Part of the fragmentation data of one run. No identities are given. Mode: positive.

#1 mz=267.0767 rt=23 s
MZ: 60.989,85.982,53.038,56.022,98.059,96.005,107.056,65.964,106.052,96.043,81.043,72.936,55.015,104.976,121.078,133.075,85.952,108.037,118.052
RA: 100,82,80,66,52,50,41,37,33,27,27,27,23,21,20,14,10,6,5

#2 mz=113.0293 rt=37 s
MZ: 50.015,68.977,52.017,59.990,57.932,61.007,69.987
RA: 100,36,25,17,14,12,8

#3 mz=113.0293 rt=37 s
MZ: 68.979,57.986,51.022,52.018,50.014,70.992,71.001,55.933,69.070
RA: 100,75,74,60,50,43,12,6,4

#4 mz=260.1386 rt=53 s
MZ: 77.022,118.042,130.045,130.035,65.025,80.032,183.048,54.024,115.024,144.057,106.043,116.024,196.049,156.035,53.028,91.045,94.008,55.007,93.039,89.021,91.035,127.030,155.032,129.044,132.052,169.040,78.033,133.050,146.033,184.053,95.050,120.023,182.043,117.033,134.030,186.036
RA: 100,57,46,42,42,42,39,38,34,33,33,33,30,30,28,21,20,18,17,17,17,16,16,16,16,16,16,16,14,14,13,13,12,12,12,12

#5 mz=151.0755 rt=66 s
MZ: 51.016,77.030,50.010,65.031,61.000,53.032,63.015,79.043,52.024,89.027,62.008,55.012,54.036,68.018,52.998,80.040
RA: 100,96,46,34,32,31,28,23,22,14,13,12,11,8,6,4

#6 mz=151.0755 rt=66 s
MZ: 51.017,65.030,77.031,63.014,62.007,50.009,78.036,66.036,55.013,64.017,79.044,53.031,91.041,77.098,53.992
RA: 100,56,43,40,29,24,18,18,12,10,9,7,6,3,2

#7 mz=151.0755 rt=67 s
MZ: 51.017,65.031,77.031,50.009,53.031,62.009,52.019,63.014,74.003,93.035,55.019
RA: 100,78,67,41,28,25,21,19,11,8,8

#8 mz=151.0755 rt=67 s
MZ: 51.017,65.031,50.010,77.030,62.008,53.033,68.014,64.020,52.022,79.048,98.005,54.026,89.030,74.007,65.064
RA: 100,85,66,56,43,41,40,39,34,29,14,13,11,9,3

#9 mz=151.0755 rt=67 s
MZ: 51.016,77.030,65.031,55.011,63.014,62.008,66.033,75.012,54.028,79.038,50.006,74.012
RA: 100,36,30,15,14,9,7,6,5,4,3,3

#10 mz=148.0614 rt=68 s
MZ: 51.015,65.003,77.027,77.000,66.012,67.018,63.996,50.006,64.022,65.028,63.012,53.030,52.010,78.030,60.996,69.020,53.007
RA: 100,51,51,27,22,20,16,16,13,13,11,11,9,6,6,6,2

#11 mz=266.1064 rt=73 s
MZ: 107.009,206.026,140.015,80.005,77.020,141.018,109.023,152.019,178.016,55.015,205.026,180.017,167.016,92.003,89.015,218.023,128.018,149.966,67.013,113.010,134.011,101.014,136.026,154.037,64.999,115.025,96.984,168.026,219.027,153.021,76.007,114.007,122.961,169.036,119.008,166.031
RA: 100,91,90,89,80,62,58,56,53,51,45,44,42,38,32,30,29,29,28,28,27,26,25,25,25,24,23,22,22,22,21,21,21,20,19,19

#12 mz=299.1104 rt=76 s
MZ: 128.017,114.958,132.039,91.031,166.028,167.017,206.030,183.064,92.023,81.051,140.016,118.038,68.008,70.048,208.021,157.022,76.986,69.015,202.955,193.036
RA: 100,50,35,32,32,29,28,28,22,17,16,15,14,11,11,9,9,7,7,5

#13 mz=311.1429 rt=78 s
MZ: 71.046,55.043,56.026,55.019,60.962,77.023,65.026
RA: 100,18,11,7,5,2,2

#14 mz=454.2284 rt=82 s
MZ: 69.024,87.032,57.026,70.028
RA: 100,14,13,4

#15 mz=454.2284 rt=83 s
MZ: 69.022,57.023,87.028,70.025
RA: 100,13,11,5

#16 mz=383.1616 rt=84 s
MZ: 130.046,154.038,59.039,256.053,105.014,184.977,89.007,180.044,55.046,162.065,86.080,239.041,136.944,104.031,71.036,218.056,205.040,77.026,183.063,170.050,155.032,138.075,91.039,226.029,223.055,167.030,203.075,209.050,339.033,93.055,154.052,142.037,309.098,179.094,193.051,225.017
RA: 100,68,56,52,48,44,42,40,40,39,38,37,37,33,32,31,30,30,30,29,24,23,23,23,22,21,18,18,16,16,14,14,12,12,12,11

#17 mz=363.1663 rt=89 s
MZ: 69.016,57.055,87.022,60.996,254.783,95.026,260.269,88.025,96.051,114.009,155.029,145.020,73.028,117.023
RA: 100,19,15,6,4,3,3,3,3,3,3,3,2,2

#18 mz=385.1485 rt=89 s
MZ: 140.012,157.020,84.993,104.021,82.011,140.044
RA: 100,54,53,35,27,5

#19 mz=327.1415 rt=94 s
MZ: 116.036,55.048,89.027,111.975,180.061,193.059,127.041,144.030,69.025,83.044,214.139
RA: 100,18,15,15,14,13,11,9,9,6,3

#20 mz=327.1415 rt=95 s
MZ: 116.036,89.029,106.030,144.027,57.062,140.028,68.042,146.055,112.036,111.982,101.025,52.995,187.009,134.994,106.050,222.059,90.987,55.047,145.063,90.032,256.066,132.981,183.065
RA: 100,77,24,19,16,14,13,10,9,9,8,7,7,7,7,5,5,4,3,3,3,3,2

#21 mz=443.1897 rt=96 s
MZ: 69.023,216.952,121.049,139.041,119.040,170.075,55.009,180.057,55.047,149.036,132.033,122.043,120.059,201.026,175.097,105.061,136.056,152.042,55.018,241.051,221.079,191.047,220.096,93.052,156.868,155.033,245.066,109.087,196.073,93.068
RA: 100,46,39,35,34,31,30,28,25,23,23,22,16,14,13,12,12,11,11,11,10,10,10,9,8,7,7,7,7,3

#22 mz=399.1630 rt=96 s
MZ: 107.061,69.022,89.026,57.061,86.990,140.038,55.049,121.014,153.029,243.107,131.046,169.072,104.010,86.051
RA: 100,65,51,42,41,30,27,27,19,15,12,12,10,5

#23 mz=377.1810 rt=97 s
MZ: 55.048,69.026,167.043,83.039,96.033,87.034,59.043,79.043,85.039,188.047,56.049,107.020,69.063,229.044,147.067,126.079,91.045,82.023,156.039,182.033,92.037,81.025,65.031,70.029,219.063,217.049,83.075,107.057,163.078,218.057,72.036,236.097,67.048,208.075
RA: 100,90,13,13,11,7,7,7,6,6,6,5,5,5,5,4,4,4,4,4,4,4,4,3,3,3,3,3,3,3,2,2,2,2

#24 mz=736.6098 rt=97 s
MZ: 236.119,58.058,59.065,60.073,144.083,57.063,57.026,237.121,67.046,71.077,81.060,75.034,69.061,85.089,121.082,238.119,162.092,95.074,55.045,145.088
RA: 100,50,30,13,12,12,11,9,8,8,8,7,5,4,3,3,2,2,2,2

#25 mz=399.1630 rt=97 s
MZ: 70.985,170.043,173.946,83.059,156.027,182.017,55.045,136.035,79.027,199.049,80.990,182.049,79.041,69.025,80.042,55.010,110.042,140.020,246.060,159.075,234.961,307.076,65.029,130.044,213.982,88.005,107.034,186.035,193.037,128.042,115.036,131.044,144.061,84.033,143.046
RA: 100,85,80,70,54,54,49,48,44,44,43,39,37,35,33,32,32,28,28,26,25,25,24,22,22,21,18,16,15,13,13,12,9,5,3

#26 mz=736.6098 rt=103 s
MZ: 236.124,58.059,59.066,57.064,237.127,60.074,67.048,71.077,57.028,144.084,162.095,81.062,69.061,93.059,83.076,85.093,95.075,75.035,55.048,474.328,102.041,145.091,107.075
RA: 100,54,31,20,14,13,9,9,8,6,6,6,6,5,5,5,4,4,4,3,3,2,2

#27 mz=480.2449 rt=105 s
MZ: 69.026,55.048,83.040,87.034,70.029,59.043,101.048,56.050
RA: 100,21,15,13,7,6,5,2

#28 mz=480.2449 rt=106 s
MZ: 69.026,55.048,83.039,70.029,87.035,101.045,59.045
RA: 100,25,11,11,10,4,3

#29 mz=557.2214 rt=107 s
MZ: 156.054,69.026,195.035,197.015,126.975,144.028,163.058,61.019,64.899,192.067,213.051,214.965,158.955,190.065,195.060
RA: 100,93,75,67,60,59,52,32,27,24,23,13,12,8,4

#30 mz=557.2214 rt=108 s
MZ: 213.069,101.007,69.036,188.065,87.044,167.055,85.022,153.034,173.037,173.051
RA: 100,51,47,46,32,29,25,21,17,4

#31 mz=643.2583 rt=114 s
MZ: 195.040,213.046,131.011,367.088,282.071,196.041,281.067,158.041,85.016,222.904,214.051
RA: 100,25,14,13,13,11,8,7,7,5,4

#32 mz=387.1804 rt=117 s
MZ: 105.058,79.045,77.030,103.042,106.060,91.045,104.049,69.025,78.033,72.991,88.065,104.986
RA: 100,47,45,25,8,7,5,4,4,2,2,2

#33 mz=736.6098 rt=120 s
MZ: 236.190,58.076,59.083,237.190,57.079,60.091,144.126,95.101,57.044,81.083,75.056,71.099,67.066,162.140,85.114,69.081,85.042,113.079,87.058
RA: 100,44,22,15,10,10,9,6,6,6,4,4,4,3,3,3,2,2,2

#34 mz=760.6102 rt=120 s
MZ: 236.191,58.075,59.084,60.091,67.066,144.129,237.193,81.084,57.044,95.102,69.081,162.140,55.062,79.067,87.059,93.087,498.457,109.121
RA: 100,45,22,12,11,11,10,9,9,8,6,5,4,4,4,3,2,2

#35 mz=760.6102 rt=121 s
MZ: 236.191,58.075,59.083,67.066,60.091,144.128,95.102,57.043,237.192,81.084,69.081,87.059,109.119,55.064,93.086,162.139,75.057,83.099,82.086
RA: 100,27,19,11,10,9,8,8,7,7,5,4,3,3,3,3,2,2,2

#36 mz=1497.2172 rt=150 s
MZ: 761.611,737.611,736.607,760.609,738.616,762.618,498.374,69.033,474.374,499.379,155.068,236.148,475.384,763.622,739.613,764.636,480.363,500.391,162.115,58.065,481.374,67.054,57.033,740.611,735.584,502.407,144.100,761.750,738.728,735.607,765.631,476.396
RA: 100,93,89,78,44,44,37,25,23,21,17,14,13,11,7,7,7,6,3,3,3,3,3,3,2,2,2,2,2,2,2,2

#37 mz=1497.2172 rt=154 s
MZ: 761.612,737.612,736.606,760.609,762.614,498.375,738.614,499.378,474.380,236.149,739.627,763.616,475.379,144.101,480.371,764.637,500.387,481.369,58.065,162.107,735.583,456.351,760.705,476.377,237.145
RA: 100,96,94,68,37,36,27,15,14,14,9,8,6,5,4,4,4,4,3,3,3,3,2,2,2

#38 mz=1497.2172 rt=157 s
MZ: 761.612,737.612,736.607,760.608,738.612,498.377,762.616,499.379,236.148,475.379,474.379,480.362,763.609,739.617,144.100,481.370,735.584,500.383,739.642,162.110,58.067,674.540,734.577
RA: 100,81,71,67,36,31,22,18,13,11,11,8,7,6,6,5,5,4,4,3,3,2,2

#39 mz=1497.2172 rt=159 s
MZ: 761.615,760.607,737.613,736.608,762.618,738.616,498.380,474.377,236.149,499.378,739.614,475.379,480.372,763.620,237.149,456.362,481.367,144.108,500.384,119.084,734.580,735.615,735.579,60.082,500.409
RA: 100,90,90,89,42,29,26,15,15,12,9,7,5,5,5,5,4,3,3,3,2,2,2,2,2

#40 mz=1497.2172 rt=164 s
MZ: 761.613,737.615,736.607,760.609,738.617,762.619,498.379,739.618,236.150,474.380,763.618,499.381,480.371,500.390,475.378,764.633,144.100,481.372,761.724,457.367,735.595,734.593,456.360,738.706,237.150
RA: 100,85,77,72,40,32,23,16,14,13,9,9,8,5,5,5,4,3,3,3,3,3,3,2,2

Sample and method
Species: Antarctic bacteria
Acquired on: Agilent QTOF
Treatment: lipopolysaccharide (LPS)
Medium: YES
Dataset: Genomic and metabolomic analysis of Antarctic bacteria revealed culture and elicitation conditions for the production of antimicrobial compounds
